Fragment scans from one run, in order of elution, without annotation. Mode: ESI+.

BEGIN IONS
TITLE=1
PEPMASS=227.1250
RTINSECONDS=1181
227.1254 100
183.0568 11
121.0649 10
138.9487 9
185.9704 8
119.0861 8
97.1022 8
158.9844 7
209.0797 7
167.9644 7
173.0990 7
135.1142 7
164.9842 7
171.9068 7
82.0652 6
169.0841 6
204.0461 6
218.9939 6
165.1650 6
123.1177 5
208.0675 5
111.0815 5
END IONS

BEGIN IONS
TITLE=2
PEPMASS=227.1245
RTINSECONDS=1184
227.1256 100
170.0444 13
180.0411 13
123.1165 13
107.0847 11
149.0943 11
164.9847 11
114.0971 10
139.0521 9
165.0685 9
184.9228 9
201.9347 8
105.0326 8
157.0872 8
85.1016 8
61.0445 8
139.0841 8
152.9848 8
171.0643 8
217.0377 8
154.9133 7
123.0425 7
END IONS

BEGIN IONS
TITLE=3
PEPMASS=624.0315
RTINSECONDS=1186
622.0286 100
540.0052 13
393.9700 8
413.9761 7
477.9879 7
331.9531 7
558.0175 6
475.9940 6
455.9864 5
289.9428 5
351.9591 4
415.9724 4
125.9916 4
624.0335 4
329.9568 3
269.9370 3
287.9477 3
245.9374 3
541.0082 3
247.9323 3
373.9653 3
290.9269 3
END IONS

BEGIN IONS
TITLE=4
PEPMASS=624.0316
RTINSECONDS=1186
622.0290 100
540.0057 13
475.9929 10
331.9536 9
393.9708 9
455.9865 9
477.9891 9
558.0175 8
413.9776 7
624.0339 7
269.9366 6
351.9602 5
289.9439 5
245.9365 5
287.9476 4
125.9912 4
290.9275 3
247.9324 3
415.9745 3
541.0086 3
291.9393 3
352.9436 3
END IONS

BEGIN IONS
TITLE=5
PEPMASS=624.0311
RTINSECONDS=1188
622.0286 100
540.0072 13
393.9698 10
477.9881 8
455.9863 7
331.9528 6
413.9773 6
475.9926 6
289.9417 5
558.0155 5
329.9574 5
351.9600 5
269.9360 4
311.9483 4
415.9723 4
349.9632 3
274.9325 3
541.0052 3
291.9384 3
624.0345 3
309.9504 3
353.9562 3
END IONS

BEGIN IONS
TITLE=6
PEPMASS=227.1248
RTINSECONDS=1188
227.1270 100
125.0953 16
103.0752 14
128.0603 14
131.9735 12
139.0542 12
163.1485 12
143.0345 11
151.1120 11
163.0747 11
119.0877 10
154.1271 10
93.0205 10
51.9433 9
184.0950 9
205.9869 9
99.0436 9
121.9769 9
126.0195 9
128.9566 9
121.1012 9
91.0547 8
END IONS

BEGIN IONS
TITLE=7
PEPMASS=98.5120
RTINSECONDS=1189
58.0280 100
69.0451 89
87.0039 75
69.0335 73
96.0114 66
90.9483 64
END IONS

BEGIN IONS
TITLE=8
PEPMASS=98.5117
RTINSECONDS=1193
58.0350 100
93.9562 85
END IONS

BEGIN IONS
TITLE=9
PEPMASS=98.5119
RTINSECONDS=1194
90.9483 100
87.0027 72
58.0280 59
87.0160 55
82.0652 52
69.0421 48
55.9343 45
56.9657 35
END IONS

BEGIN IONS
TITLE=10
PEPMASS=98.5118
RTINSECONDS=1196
58.0297 100
77.9996 69
87.0036 53
97.0093 53
90.9500 52
94.0138 52
96.0112 47
65.9260 45
57.9356 34
END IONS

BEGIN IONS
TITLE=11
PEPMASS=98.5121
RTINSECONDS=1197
87.0025 100
58.0288 77
93.0149 60
88.0016 43
69.0336 29
END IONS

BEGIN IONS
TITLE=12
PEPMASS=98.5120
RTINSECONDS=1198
96.0090 100
87.0059 58
58.0424 35
80.0599 27
55.9353 26
92.9483 25
46.9673 23
END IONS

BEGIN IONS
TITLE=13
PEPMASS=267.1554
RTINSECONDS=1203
267.1570 100
164.0796 11
152.9865 10
133.0177 10
83.0864 10
130.1551 9
211.1054 9
141.0879 8
108.9583 8
151.9107 8
208.0628 8
83.9361 8
106.0653 8
236.0659 8
57.0732 7
150.0540 7
103.0765 7
146.0971 7
147.0816 7
184.9629 7
244.1022 7
251.1651 7
END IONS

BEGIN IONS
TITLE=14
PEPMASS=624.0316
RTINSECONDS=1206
622.0290 100
540.0058 11
475.9927 8
393.9710 8
477.9883 7
331.9541 7
413.9758 7
455.9875 6
624.0338 5
415.9711 5
245.9360 5
558.0155 5
289.9437 4
351.9591 4
329.9592 3
311.9476 3
541.0093 3
395.9664 3
247.9325 3
125.9925 3
349.9639 3
269.9367 3
END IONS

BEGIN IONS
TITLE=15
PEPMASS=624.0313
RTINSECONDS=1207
622.0286 100
540.0054 12
393.9688 9
475.9930 8
477.9886 6
289.9425 6
413.9759 6
558.0160 5
331.9537 5
455.9868 5
351.9601 4
415.9717 4
287.9466 4
269.9373 3
624.0339 3
329.9579 3
541.0074 3
311.9462 3
125.9915 2
290.9257 2
204.9723 2
245.9365 2
END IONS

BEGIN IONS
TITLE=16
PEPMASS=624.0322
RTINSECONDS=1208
622.0289 100
540.0051 13
393.9708 8
331.9530 7
475.9938 7
477.9894 7
455.9871 7
558.0157 6
415.9715 6
289.9427 6
413.9774 5
541.0063 5
624.0317 4
351.9605 4
287.9472 4
245.9373 3
269.9360 3
395.9653 3
290.9269 3
125.9912 3
329.9582 3
274.9319 3
END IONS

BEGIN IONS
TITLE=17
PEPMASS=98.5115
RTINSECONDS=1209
96.0101 100
87.0048 62
80.9735 46
58.0288 36
62.9625 31
97.0097 30
90.9488 28
68.9517 27
95.9514 27
END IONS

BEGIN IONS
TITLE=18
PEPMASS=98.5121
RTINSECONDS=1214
87.0032 100
96.0112 53
58.0280 48
55.9374 38
58.0625 38
71.9407 25
END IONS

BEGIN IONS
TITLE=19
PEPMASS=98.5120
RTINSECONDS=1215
86.0051 100
71.0522 74
96.0096 74
90.9486 70
55.9336 44
END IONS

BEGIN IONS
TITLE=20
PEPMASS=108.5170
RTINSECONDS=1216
87.0048 100
96.0095 90
90.9477 34
55.9340 20
105.0150 17
94.0106 15
81.9377 11
99.0133 11
95.0094 11
99.9520 10
99.0387 10
94.0410 8
53.9385 8
106.9612 8
87.0627 7
98.0785 4
98.9530 4
END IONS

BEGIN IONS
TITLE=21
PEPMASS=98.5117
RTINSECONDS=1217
45.0395 100
53.9416 78
87.0028 78
56.9653 73
90.9465 47
END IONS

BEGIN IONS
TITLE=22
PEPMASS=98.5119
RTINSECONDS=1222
96.0093 100
90.9501 42
97.0098 39
57.9331 27
69.0324 23
55.9342 19
END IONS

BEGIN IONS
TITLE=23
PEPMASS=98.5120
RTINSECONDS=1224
96.0084 100
97.0107 62
82.0634 60
70.0694 53
END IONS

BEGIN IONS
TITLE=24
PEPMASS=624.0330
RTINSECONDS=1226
622.0276 100
540.0048 12
393.9694 8
413.9754 6
351.9592 6
475.9926 6
331.9531 5
477.9886 5
455.9869 5
289.9429 4
624.0327 4
415.9716 4
558.0145 3
291.9380 3
290.9271 3
245.9364 3
269.9361 3
541.0073 2
287.9458 2
333.9489 2
373.9640 2
125.9911 2
END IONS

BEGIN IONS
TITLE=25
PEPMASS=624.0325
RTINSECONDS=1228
622.0286 100
393.9700 10
540.0068 8
413.9770 7
477.9899 7
475.9933 5
351.9590 5
331.9535 5
624.0350 5
269.9364 4
455.9873 4
289.9420 4
558.0154 3
415.9722 3
373.9642 3
204.9739 3
245.9376 2
247.9325 2
311.9474 2
349.9632 2
290.9270 2
309.9510 2
END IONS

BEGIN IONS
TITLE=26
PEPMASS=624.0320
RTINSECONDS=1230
622.0281 100
540.0062 13
393.9695 10
477.9890 9
413.9774 8
331.9526 7
351.9594 7
455.9869 6
475.9930 6
558.0154 6
624.0329 4
269.9366 4
415.9722 4
287.9479 4
247.9329 4
289.9432 4
245.9368 3
267.9402 3
291.9381 3
541.0092 3
457.9820 3
329.9572 3
END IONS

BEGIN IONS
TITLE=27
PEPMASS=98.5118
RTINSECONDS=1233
87.0040 100
69.0339 58
55.9339 49
56.9648 42
53.9395 32
70.0641 26
56.0122 25
58.0310 25
53.0044 20
END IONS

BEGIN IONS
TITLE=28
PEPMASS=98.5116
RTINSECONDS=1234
97.0100 100
57.9333 68
55.9448 64
58.0277 58
69.0332 58
90.9483 46
87.0040 44
END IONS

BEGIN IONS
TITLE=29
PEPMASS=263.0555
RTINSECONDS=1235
225.0422 100
223.0624 44
227.0211 38
190.9998 29
207.0321 21
209.0107 12
224.0690 8
226.0428 7
232.9947 6
180.9787 6
120.0817 6
163.9678 5
228.0223 5
247.0060 5
81.0356 5
155.0846 5
183.1394 5
245.0819 5
109.0660 4
158.9744 4
118.9976 4
187.0764 4
END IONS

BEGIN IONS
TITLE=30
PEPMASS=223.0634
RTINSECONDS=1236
207.0323 100
169.0341 42
209.0127 32
208.0334 31
91.0571 29
151.0246 25
191.0015 25
171.0141 23
133.0134 23
196.9747 22
137.0088 13
118.9983 13
155.0189 13
223.0632 12
178.9639 10
210.0109 9
170.0344 7
162.9694 7
214.9864 7
180.9794 7
153.0047 6
115.0039 6
END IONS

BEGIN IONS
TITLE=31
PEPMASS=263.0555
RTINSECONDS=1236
225.0433 100
223.0639 60
227.0225 37
209.0104 29
191.0006 19
207.0324 12
226.0461 11
151.0253 8
79.0199 7
133.0134 6
137.0976 6
210.0126 5
132.0834 5
197.9085 4
224.0657 4
229.0034 4
63.9293 4
137.0565 4
159.0831 4
157.0140 4
184.0815 4
228.0232 4
END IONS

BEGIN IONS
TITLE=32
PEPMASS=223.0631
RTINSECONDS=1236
207.0329 100
169.0350 46
151.0244 33
196.9761 29
209.0126 28
133.0139 28
191.0004 25
91.0570 22
171.0141 15
155.0186 14
223.0638 12
137.0088 10
162.9700 10
210.0146 10
208.0315 9
176.9841 9
192.0038 9
178.9651 9
194.9963 8
118.9985 7
115.0034 7
109.0681 6
END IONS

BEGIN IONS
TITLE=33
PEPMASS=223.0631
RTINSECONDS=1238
207.0323 100
169.0344 65
209.0117 51
151.0249 38
91.0578 28
191.0001 26
196.9752 25
171.0140 23
208.0328 20
118.9977 19
133.0133 15
214.9871 11
137.0090 11
189.0216 9
93.0376 8
210.0120 8
197.9736 8
87.0445 7
164.9859 7
170.0363 7
153.0042 7
178.9626 6
END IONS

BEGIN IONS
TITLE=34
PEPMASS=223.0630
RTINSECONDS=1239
207.0319 100
209.0115 90
169.0348 61
91.0578 46
171.0145 45
196.9744 36
133.0142 35
191.0016 35
151.0240 30
118.9982 28
214.9851 22
137.0089 21
208.0317 21
178.9639 20
93.0363 14
172.0142 13
115.0034 12
160.9530 11
175.9776 11
194.9946 11
180.9798 10
223.0634 10
END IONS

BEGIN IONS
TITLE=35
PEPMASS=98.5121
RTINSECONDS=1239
87.0052 100
97.0095 94
95.0123 47
86.0088 41
68.9511 39
58.0334 37
91.9544 33
END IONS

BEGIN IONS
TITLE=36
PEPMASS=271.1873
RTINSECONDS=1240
271.1873 100
125.0955 11
103.0763 9
131.1073 9
198.0504 8
267.0732 8
107.0492 8
133.9781 8
143.0870 8
229.2166 8
225.0924 7
145.1168 7
129.0666 7
125.0220 7
143.0602 7
253.0996 7
137.9605 7
167.0723 7
173.1319 7
231.0209 6
100.0742 6
125.1315 6
END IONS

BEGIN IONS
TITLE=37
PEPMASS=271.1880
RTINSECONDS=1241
271.1889 100
178.0774 12
107.0856 11
144.0689 11
111.0453 10
115.0544 9
123.0826 9
60.0450 9
87.0668 8
123.1163 8
187.0728 8
83.0869 8
185.1362 8
168.1479 7
72.9374 7
229.2180 7
99.0807 7
149.1310 6
234.1927 6
257.0070 6
144.9583 6
184.0779 6
END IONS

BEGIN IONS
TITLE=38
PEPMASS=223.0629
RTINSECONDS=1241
207.0324 100
169.0343 64
151.0242 52
209.0119 51
191.0016 40
196.9743 34
133.0150 26
178.9640 24
91.0568 21
118.9985 18
164.9850 18
171.0144 18
115.0033 17
153.0019 17
223.0654 14
198.9901 12
192.0031 12
205.0829 12
180.9805 12
208.0342 11
137.0083 10
214.9834 10
END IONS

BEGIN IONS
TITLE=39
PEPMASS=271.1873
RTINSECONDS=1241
271.1873 100
109.1011 16
95.0855 13
144.0711 12
229.2174 11
213.1490 10
69.0695 10
178.0773 10
189.1644 9
152.0632 7
149.0959 7
225.1019 7
202.9467 7
249.1065 7
135.1198 7
171.1151 7
193.1609 7
60.0442 6
103.0530 6
123.1173 6
139.0750 6
154.0923 6
END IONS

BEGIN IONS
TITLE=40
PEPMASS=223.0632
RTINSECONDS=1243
169.0363 100
207.0327 68
91.0579 58
196.9758 51
171.0144 47
208.0343 44
209.0119 41
191.0712 41
133.0138 28
137.0081 28
118.9981 25
163.0747 25
155.0198 25
115.0033 21
79.0213 20
180.9781 18
191.0014 17
162.9701 17
176.9824 16
160.9544 15
87.0441 15
210.0118 14
END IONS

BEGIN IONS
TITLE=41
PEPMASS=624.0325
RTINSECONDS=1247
622.0273 100
540.0046 12
477.9877 9
393.9699 8
331.9519 7
475.9921 7
413.9758 6
455.9857 5
558.0156 5
351.9579 5
624.0321 5
287.9461 5
269.9363 4
289.9424 4
415.9697 4
247.9317 4
329.9562 3
245.9359 3
541.0051 3
274.9314 3
290.9273 2
212.9151 2
END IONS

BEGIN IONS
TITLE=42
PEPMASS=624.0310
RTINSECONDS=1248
622.0295 100
540.0065 11
477.9902 7
393.9704 7
413.9775 6
475.9948 6
331.9544 6
558.0177 5
289.9429 4
455.9889 4
624.0361 4
291.9396 3
351.9616 3
333.9491 3
269.9367 3
415.9728 3
287.9476 2
290.9277 2
125.9923 2
541.0102 2
245.9386 2
309.9507 2
END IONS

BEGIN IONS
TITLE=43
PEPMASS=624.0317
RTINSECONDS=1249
622.0281 100
540.0059 12
413.9763 6
393.9715 6
475.9929 6
477.9889 6
331.9540 5
245.9364 5
455.9879 5
289.9426 4
351.9599 4
624.0336 4
287.9473 4
558.0157 4
415.9730 3
290.9283 3
329.9582 3
125.9923 3
269.9379 3
267.9413 3
541.0080 3
274.9322 2
END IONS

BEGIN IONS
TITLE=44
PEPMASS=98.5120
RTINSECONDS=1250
87.0050 100
58.0299 86
97.0109 62
96.0116 48
80.9210 42
53.0504 40
90.9468 39
69.0455 38
51.0315 36
68.9537 35
86.9631 32
68.9972 28
71.0497 28
END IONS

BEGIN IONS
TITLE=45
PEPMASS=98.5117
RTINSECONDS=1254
58.0284 100
87.0023 65
69.0388 60
96.0101 49
56.0575 47
87.8998 43
94.0137 42
87.9411 27
END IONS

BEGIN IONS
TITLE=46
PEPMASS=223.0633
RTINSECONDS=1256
207.0323 100
169.0351 51
209.0111 39
205.0875 38
171.0144 37
118.9990 33
191.0002 26
109.0640 24
91.0557 24
162.9699 20
164.9854 20
153.0024 18
132.0539 17
181.0647 17
44.9792 16
175.9742 16
151.0244 16
208.0330 16
137.0096 15
143.9752 15
160.9542 15
57.0725 14
END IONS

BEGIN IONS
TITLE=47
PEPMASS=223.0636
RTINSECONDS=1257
207.0334 100
169.0355 83
209.0125 80
205.0858 73
208.0343 55
177.0906 43
196.9760 42
191.0007 41
164.9826 34
162.9697 29
137.0091 28
214.9873 28
91.0561 26
151.0239 26
220.9344 25
79.0528 24
171.0155 24
87.0434 22
210.0130 21
118.9992 20
136.1223 20
196.9381 20
END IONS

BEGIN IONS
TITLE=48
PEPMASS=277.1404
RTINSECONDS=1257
277.1391 100
219.0568 86
128.0620 78
183.0364 65
95.0500 54
201.0439 50
140.0044 44
147.0224 41
133.0488 38
259.0983 38
171.0376 37
117.0702 35
259.1996 33
135.1183 32
191.1210 32
201.0978 32
129.0662 31
247.1324 31
95.0036 30
185.0609 30
188.0768 30
105.0342 29
END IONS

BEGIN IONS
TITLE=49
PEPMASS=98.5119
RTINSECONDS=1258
58.0294 100
87.0039 92
86.0064 50
55.9333 44
96.0097 40
45.0331 39
END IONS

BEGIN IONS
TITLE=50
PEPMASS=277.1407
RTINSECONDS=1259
277.1410 100
173.0527 17
127.0567 14
95.0489 14
202.0946 13
130.0878 12
108.9584 12
142.0762 12
205.1583 12
235.0507 12
187.0752 11
219.0591 11
231.0993 11
96.0513 10
121.0646 10
197.0813 10
234.0363 10
261.0847 10
94.0429 10
149.1309 10
261.1834 10
263.0013 10
END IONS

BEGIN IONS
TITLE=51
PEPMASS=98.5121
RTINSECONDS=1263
58.0284 100
86.0091 53
83.0726 49
54.9384 44
96.0055 32
END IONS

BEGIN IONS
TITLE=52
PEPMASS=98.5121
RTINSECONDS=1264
75.9985 100
90.9467 91
58.0327 80
56.9642 76
END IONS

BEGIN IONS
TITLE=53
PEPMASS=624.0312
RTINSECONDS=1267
622.0284 100
540.0057 11
393.9697 10
331.9524 9
477.9902 8
413.9765 7
558.0150 7
475.9932 6
455.9861 5
289.9435 5
351.9604 5
624.0330 5
287.9477 4
415.9708 4
269.9373 4
245.9371 4
267.9407 3
373.9630 3
285.9515 3
329.9568 3
290.9274 3
333.9478 3
END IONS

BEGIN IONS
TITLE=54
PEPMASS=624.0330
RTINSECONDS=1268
622.0281 100
540.0050 12
413.9762 8
475.9924 8
477.9876 7
393.9702 7
331.9529 5
455.9883 5
289.9413 5
558.0168 5
351.9586 4
624.0317 4
269.9361 4
541.0087 4
415.9720 4
287.9463 3
309.9501 3
125.9913 3
391.9752 3
329.9566 3
246.9212 2
457.9836 2
END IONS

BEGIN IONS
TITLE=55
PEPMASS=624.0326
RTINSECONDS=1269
622.0292 100
540.0057 12
393.9711 9
477.9890 8
455.9877 7
413.9772 7
475.9937 7
331.9543 6
558.0168 6
289.9436 5
351.9601 5
624.0350 5
415.9734 4
287.9478 4
269.9375 4
290.9290 4
247.9327 4
329.9586 3
274.9331 3
125.9917 3
541.0081 3
353.9554 3
END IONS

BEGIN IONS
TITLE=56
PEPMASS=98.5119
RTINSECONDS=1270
58.0290 100
55.0593 65
68.0503 32
END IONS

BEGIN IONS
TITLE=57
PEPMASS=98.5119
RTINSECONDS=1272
87.0035 100
90.9479 81
86.0065 79
58.0289 66
56.9642 62
69.0336 56
96.0084 52
68.9528 49
94.0097 49
END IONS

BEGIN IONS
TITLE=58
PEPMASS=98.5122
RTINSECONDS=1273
96.0100 100
58.0287 44
56.9654 33
87.0066 30
89.9628 26
55.9345 21
90.9469 16
END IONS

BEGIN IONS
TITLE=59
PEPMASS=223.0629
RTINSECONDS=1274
171.0140 100
91.0576 71
205.0859 71
177.0917 60
103.0507 54
133.0641 54
119.0485 48
196.9750 48
207.0323 47
126.0161 41
133.0142 38
87.0479 36
182.9038 36
142.0486 35
180.9779 35
191.0004 35
192.9796 35
97.9539 34
135.0829 34
106.0667 33
149.0613 33
79.0543 32
END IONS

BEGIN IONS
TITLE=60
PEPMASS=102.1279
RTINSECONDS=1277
102.1279 100
74.0959 18
58.0660 16
46.0649 16
72.0796 8
58.0279 5
END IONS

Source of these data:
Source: Stereospermum acuminatissimum
Study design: Dereplication of iridoid-type compounds in an extract of Stereospermum acuminatissimum using GNPS molecular networking.
Project: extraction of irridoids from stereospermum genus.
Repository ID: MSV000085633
